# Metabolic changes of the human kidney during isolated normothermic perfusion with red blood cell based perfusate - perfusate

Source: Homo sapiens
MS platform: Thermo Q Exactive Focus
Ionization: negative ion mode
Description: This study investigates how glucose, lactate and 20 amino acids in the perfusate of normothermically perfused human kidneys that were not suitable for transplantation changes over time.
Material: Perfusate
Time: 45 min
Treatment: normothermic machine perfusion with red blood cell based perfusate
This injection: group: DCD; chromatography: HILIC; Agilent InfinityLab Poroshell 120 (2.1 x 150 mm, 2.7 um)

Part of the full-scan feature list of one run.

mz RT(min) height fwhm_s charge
273.080 1.10 9.8e5 3 1
265.148 1.11 1.6e6 3 1
339.199 1.12 3.4e5 5 1
325.184 1.13 7.7e5 4 1
187.007 1.14 2.5e6 4 1
311.168 1.15 7.9e5 4 1
243.899 1.15 4.5e5 57 -
289.075 1.19 3.6e5 3 1
117.004 1.22 4.3e5 71 -
126.905 1.25 3.9e5 4 -
177.128 1.28 1.8e6 14 1
314.078 1.29 1.7e6 5 -
91.022 1.29 3.2e5 13 -
112.985 1.29 4.1e5 91 -
207.102 1.31 4.1e6 3 1
163.113 1.31 4.5e5 3 1
240.059 1.32 2.2e6 13 1
205.087 1.32 1.7e6 3 1
285.207 1.32 3.7e5 5 1
255.066 1.33 5.3e5 4 1
259.028 1.36 3.5e5 13 1
224.062 1.36 1.5e6 8 2
273.080 1.37 3.1e5 13 -
151.040 1.38 1.5e6 12 -
193.087 1.39 6.1e5 8 1
251.082 1.40 2.2e6 7 1
225.062 1.41 2.7e6 7 -
138.013 1.41 5.1e5 73 -
126.905 1.41 4.1e5 19 -
230.997 1.42 3.0e6 14 -
396.348 1.42 1.1e6 13 1
303.232 1.43 1.9e6 5 -
187.007 1.43 1.7e6 11 -
327.232 1.43 1.0e6 5 1
167.037 1.43 8.3e5 8 -
166.044 1.43 4.9e5 9 -
205.160 1.43 3.4e5 16 1
123.056 1.43 3.3e5 73 -
371.065 1.44 8.2e5 7 -
241.056 1.45 1.6e6 13 -
315.074 1.45 9.8e5 9 -
239.059 1.46 1.6e7 14 -
313.078 1.46 7.4e6 9 -
205.087 1.46 1.1e6 6 1
163.087 1.46 6.7e5 72 -
109.041 1.46 5.1e5 72 -
315.057 1.46 4.2e5 5 -
166.040 1.46 1.3e6 9 1
230.013 1.46 8.7e5 6 1
149.009 1.46 7.8e5 10 -
212.002 1.46 3.2e5 4 -
281.248 1.47 4.6e7 5 1
283.264 1.47 3.9e7 4 1
165.041 1.47 1.2e7 9 -
223.028 1.47 5.2e6 7 -
207.102 1.47 2.3e6 6 -
224.027 1.47 6.8e5 6 -
377.236 1.47 5.3e5 4 1
304.236 1.47 4.1e5 5 -
305.248 1.47 3.8e5 5 -
379.252 1.47 3.7e5 4 1
255.233 1.48 8.9e7 3 1
279.233 1.48 2.5e7 4 1
253.217 1.48 3.9e6 3 1
277.217 1.48 2.6e6 3 1
297.047 1.48 1.9e6 12 -
373.045 1.48 1.3e6 5 1
315.253 1.48 1.3e6 3 1
269.248 1.48 1.0e6 3 1
241.039 1.48 9.2e5 6 -
351.220 1.48 9.1e5 2 1
447.064 1.48 6.7e5 5 1
225.025 1.48 5.3e5 6 -
300.025 1.48 5.2e5 3 -
343.284 1.48 4.4e5 3 1
431.207 1.48 4.2e5 4 1
341.269 1.48 3.7e5 4 -
349.074 1.48 3.7e5 5 -
434.182 1.48 3.5e5 4 1
298.046 1.48 3.5e5 6 -
389.076 1.48 3.3e5 5 -
267.233 1.48 3.1e5 4 1
299.026 1.48 2.7e6 4 -
241.217 1.48 1.2e6 2 1
149.072 1.48 7.3e5 54 -
327.253 1.48 3.2e5 4 1
254.371 1.49 9.6e7 2 1
253.365 1.49 2.2e7 2 -
277.144 1.49 5.9e6 2 1
227.201 1.49 4.8e6 2 1
314.392 1.49 3.0e6 2 1
252.358 1.49 2.8e6 2 -
225.007 1.49 1.8e6 4 -
223.097 1.49 1.1e6 2 1
313.385 1.49 6.1e5 2 -
387.181 1.49 6.0e5 2 1
350.358 1.49 5.2e5 2 1
510.611 1.49 4.4e5 2 1
301.005 1.49 3.8e5 3 -
301.238 1.49 3.5e5 3 1
336.374 1.49 3.5e5 2 -
433.223 1.49 3.2e5 2 -
213.186 1.49 3.2e5 2 -
171.139 1.49 3.9e6 3 1
293.175 1.49 3.0e6 2 1
199.170 1.49 3.0e6 2 1
297.243 1.49 9.3e5 2 1
271.228 1.49 6.1e5 2 1
595.493 1.49 5.5e5 2 1
300.376 1.49 5.0e5 2 1
509.749 1.49 4.2e5 2 1
185.154 1.49 3.9e5 2 -
299.259 1.49 3.8e5 2 -
593.478 1.49 3.6e5 2 1
269.212 1.49 3.5e5 2 -
157.123 1.50 5.8e6 2 1
129.056 1.50 3.6e6 15 1
187.134 1.50 2.6e6 3 1
169.123 1.50 4.8e5 2 -
167.020 1.50 4.0e5 5 -
166.983 1.50 3.2e5 18 -
286.078 1.52 2.0e6 14 1
166.054 1.52 1.2e6 17 1
348.095 1.52 3.1e5 16 -
346.099 1.52 5.1e6 16 -
165.019 1.53 1.1e6 20 -
158.939 1.53 7.2e5 23 -
141.017 1.54 6.9e6 21 -
347.102 1.54 5.5e5 16 -
84.009 1.55 4.6e5 16 -
157.872 1.55 3.3e5 14 -
155.874 1.59 6.0e5 16 -
225.110 1.61 3.3e5 8 1
353.160 1.62 9.7e6 7 1
416.156 1.62 1.1e6 3 1
203.129 1.62 5.4e5 10 1
319.139 1.62 3.3e5 8 1
113.097 1.62 3.2e5 7 1
185.118 1.62 3.2e5 8 1
141.092 1.62 2.0e6 8 1
157.087 1.62 9.2e5 8 1
89.024 1.63 4.3e5 32 -
159.102 1.69 4.2e7 7 1
369.155 1.69 1.3e6 5 1
146.966 1.72 1.5e6 24 -
243.899 1.73 3.5e5 3 -
132.868 1.74 7.9e5 11 -
134.865 1.74 5.6e5 10 -
216.880 1.74 3.2e5 4 -
189.861 1.75 5.3e5 7 -
191.858 1.75 4.6e5 6 -
132.900 1.81 8.5e5 9 -
137.892 1.81 3.9e5 9 1
134.895 1.81 1.5e7 9 -
136.892 1.81 4.4e6 9 -
135.895 1.81 1.6e6 9 -
117.004 1.87 4.5e5 89 1
115.007 1.88 1.2e6 385 -
182.093 1.89 6.6e5 92 -
119.947 1.89 5.0e5 19 -
130.944 1.90 1.4e6 9 -
172.958 1.90 4.0e5 8 -
115.921 1.91 2.1e6 9 1
230.013 1.93 4.2e5 7 -
155.001 1.94 5.3e6 8 -
239.095 1.94 7.6e5 8 1
121.031 1.97 4.3e5 8 -
114.934 1.99 7.0e5 9 -
281.248 1.99 1.4e7 2 1
165.019 1.99 1.3e6 13 1
156.996 1.99 1.2e6 4 1
224.062 1.99 7.8e5 3 2
377.236 1.99 7.5e5 2 1
325.184 1.99 5.0e5 8 1
303.232 1.99 4.2e5 2 1
283.264 2.00 3.1e7 2 1
116.928 2.00 1.5e7 9 -
279.233 2.00 6.6e6 2 1
117.928 2.00 1.9e6 9 1
379.251 2.00 1.6e6 2 1
319.240 2.00 1.2e6 2 1
317.225 2.00 6.7e5 2 1
311.168 2.00 5.0e5 8 1
267.233 2.00 3.6e5 2 1
330.918 2.00 3.6e5 7 1
345.281 2.00 3.3e5 2 1
255.233 2.00 5.6e7 2 1
87.009 2.00 3.7e6 9 1
351.220 2.00 2.8e6 2 1
253.217 2.00 2.7e6 2 1
269.248 2.00 1.2e6 2 1
291.209 2.00 1.1e6 2 1
315.253 2.00 7.1e5 2 1
277.217 2.00 6.0e5 2 1
118.927 2.00 4.6e5 8 -
339.199 2.00 3.2e5 8 1
254.371 2.01 2.8e7 3 1
253.365 2.01 6.3e6 2 -
241.217 2.01 1.8e6 2 1
350.358 2.01 1.2e6 2 1
130.957 2.01 9.7e5 9 -
94.980 2.01 9.0e5 9 -
252.358 2.01 7.5e5 3 -
80.917 2.01 6.7e5 9 -
278.995 2.01 6.2e5 2 -
225.007 2.01 5.2e5 2 -
227.201 2.01 3.4e6 2 1
151.051 2.01 1.3e6 3 1
314.392 2.01 8.1e5 2 1
425.173 2.01 5.7e5 3 1
115.040 2.01 4.8e5 10 -
132.954 2.01 3.2e5 9 -
322.055 2.02 3.7e6 10 1
199.170 2.02 1.1e6 3 1
223.097 2.02 7.2e5 4 1
78.919 2.02 6.2e5 9 -
387.181 2.02 5.7e5 2 1
243.992 2.02 5.1e5 2 -
277.144 2.03 1.3e6 3 1
380.013 2.03 3.6e5 5 1
158.126 2.04 5.6e5 4 -
171.139 2.04 1.6e6 4 -
157.123 2.05 6.2e6 4 -
225.110 2.05 7.5e5 4 1
169.123 2.05 3.5e5 4 1
143.107 2.06 2.4e8 4 1
129.056 2.06 7.0e6 5 1
203.129 2.06 1.7e6 5 1
287.222 2.06 6.7e5 2 1
293.175 2.06 6.5e5 4 1
416.156 2.07 3.3e5 19 1
143.154 2.08 5.1e5 4 -
129.092 2.12 8.4e5 9 1
194.905 2.15 2.0e6 75 -
141.092 2.15 5.3e6 9 1
132.868 2.21 7.7e5 81 -
134.865 2.21 5.3e5 66 -
187.134 2.24 1.0e6 15 1
115.076 2.25 1.6e6 18 1
355.165 2.61 3.2e5 38 -
353.160 2.63 1.2e7 40 1
389.137 2.63 3.7e6 41 1
159.102 2.69 2.1e7 48 -
160.106 2.71 1.8e6 48 -
195.079 2.71 7.0e5 38 -
279.038 2.96 6.3e5 23 -
124.991 2.96 4.3e5 32 -
319.139 2.97 5.7e5 24 -
171.008 3.00 2.4e6 12 -
121.029 3.08 1.2e6 29 1
194.045 3.20 8.2e5 24 -
135.031 3.21 2.1e7 28 1
151.026 3.21 5.8e6 27 1
171.008 3.21 5.6e6 29 1
252.941 3.21 4.2e5 50 -
94.925 3.29 8.9e5 130 -
125.946 3.32 5.2e5 45 -
197.973 3.33 8.2e5 38 -
70.946 3.35 1.6e6 52 -
123.949 3.35 5.1e5 44 -
142.973 3.35 2.8e6 47 -
140.976 3.35 2.7e6 45 -
92.928 3.35 1.4e6 117 -
72.943 3.35 1.3e6 52 -
208.934 3.36 5.4e5 56 -
193.979 3.37 1.2e6 39 -
195.976 3.38 1.6e6 41 -
87.972 3.38 1.0e6 45 -
89.969 3.38 7.6e5 45 -
144.970 3.40 9.4e5 45 -
330.918 3.40 4.1e5 41 -
198.954 3.41 3.8e5 43 -
158.939 3.55 9.3e5 67 1
162.842 3.55 7.6e5 93 -
164.839 3.55 7.2e5 91 -
370.158 3.58 7.4e5 83 -
220.971 3.59 6.3e5 61 -
148.028 3.61 5.6e6 34 1
369.155 3.61 3.9e6 91 -
385.150 3.61 7.4e5 49 -
159.939 3.61 4.5e5 115 -
405.132 3.62 1.5e6 32 -
96.970 3.62 1.2e6 135 -
174.964 3.63 5.8e5 16 1
98.967 3.63 4.7e5 134 -
407.128 3.64 4.2e5 33 -
238.912 3.64 3.1e5 57 -
160.935 3.65 1.6e6 35 -
131.071 3.70 4.0e6 21 1
135.971 3.86 4.0e5 119 -
146.046 3.91 3.3e5 77 -
113.055 3.95 5.6e5 32 -
112.051 3.97 1.3e7 32 -
175.047 3.98 4.1e5 31 -
134.894 4.03 1.7e7 145 -
136.891 4.03 4.9e6 144 -
135.894 4.03 1.7e6 145 -
132.900 4.03 9.5e5 61 -
137.891 4.03 4.2e5 58 -
119.947 4.14 4.4e5 72 -
125.024 4.16 7.6e5 37 -
178.051 4.20 1.7e6 50 1
432.151 4.21 4.0e5 30 1
146.966 4.57 2.2e6 168 -
267.073 4.59 4.7e5 50 -
133.077 5.08 4.1e5 352 -
161.913 5.36 3.5e5 121 -
135.894 5.42 3.8e5 67 -
146.983 5.45 4.8e5 69 -
185.012 5.45 4.0e5 58 -
89.002 5.47 3.1e5 4 -
115.021 5.47 3.1e5 58 -
171.027 5.48 1.0e6 71 -
188.045 5.49 1.5e6 44 -
201.038 5.53 1.8e6 47 -
186.045 5.56 5.6e6 47 -
89.046 5.56 3.1e5 2 -
179.056 5.61 3.3e6 46 -
89.024 5.61 9.5e7 56 1
187.042 5.61 2.3e7 47 -
376.110 5.61 4.9e5 54 -
170.082 5.62 4.0e5 51 -
158.072 5.77 8.9e5 448 -
311.070 5.99 3.8e5 39 -
364.096 6.26 7.2e5 41 -
263.103 6.49 1.5e6 46 1
326.099 6.60 3.9e5 41 -
103.040 6.70 2.2e6 46 -
243.899 6.87 4.1e5 52 -
170.046 7.02 4.2e5 39 -
73.029 7.23 8.3e5 435 -
277.073 7.39 5.4e5 55 -
186.103 7.65 1.6e6 198 -
215.032 7.74 8.6e6 53 1
242.051 7.74 5.0e6 56 -
367.105 7.74 9.4e5 27 1
278.981 7.74 8.7e5 57 1
225.061 7.74 6.1e5 35 -
243.055 7.77 3.3e5 46 -
161.045 7.80 1.2e6 59 -
222.076 7.82 4.1e5 49 1
180.059 7.82 6.8e5 56 -
359.119 7.83 6.4e5 39 -
239.077 7.83 6.0e6 58 1
113.024 7.87 6.8e5 59 -
179.056 7.90 9.7e6 60 -
101.024 7.90 7.1e5 64 1
143.035 7.90 6.7e5 60 -
186.100 7.96 3.3e5 51 -
269.087 7.97 5.5e5 94 -
246.121 7.97 3.9e5 57 -
368.124 7.98 4.9e5 41 -
84.009 8.01 3.2e5 81 -
369.120 8.03 2.0e6 43 -
167.021 8.06 4.5e6 14 1
121.031 8.07 3.3e5 135 -
271.103 8.12 5.3e5 24 -
266.088 8.12 3.6e5 30 1
237.076 8.14 2.5e6 18 1
218.051 8.20 7.2e5 37 -
181.071 8.22 3.5e7 32 1
244.067 8.22 8.7e6 36 1
241.092 8.22 3.7e6 31 1
163.061 8.23 3.3e5 32 -
146.046 8.27 1.1e6 11 1
217.048 8.29 1.2e7 37 -
219.045 8.29 3.9e6 37 -
227.077 8.30 3.3e5 20 -
128.035 8.30 1.0e7 7 1
371.136 8.30 5.9e6 22 1
310.114 8.30 3.4e6 7 1
370.139 8.30 1.5e6 21 -
308.098 8.30 9.6e5 6 1
280.996 8.39 3.5e5 33 -
164.071 8.41 2.1e6 37 1
171.066 8.41 7.7e5 7 1
367.135 8.42 5.0e5 7 1
185.056 8.43 2.8e6 10 1
279.089 8.47 3.8e5 38 -
103.003 8.49 2.0e6 15 -
285.045 8.50 4.2e5 59 -
130.087 8.62 8.3e6 27 1
123.021 8.71 4.5e5 31 -
134.865 8.77 1.3e6 143 -
132.868 8.78 1.4e6 159 -
203.082 8.86 1.1e6 15 -
128.035 8.95 2.2e6 13 1
176.092 9.00 5.9e5 19 1
148.043 9.06 7.7e5 22 -
185.056 9.29 6.4e5 14 1
180.066 9.49 2.0e6 16 -
116.072 9.49 1.9e6 19 1
124.007 9.54 1.4e6 14 -
114.056 9.64 1.0e6 15 1
146.966 9.71 2.0e6 85 -
127.001 9.79 7.1e5 58 -
105.019 9.80 3.1e5 20 -
172.958 9.82 4.0e5 102 -
105.019 9.84 3.3e5 2 -
141.017 9.88 1.3e7 109 1
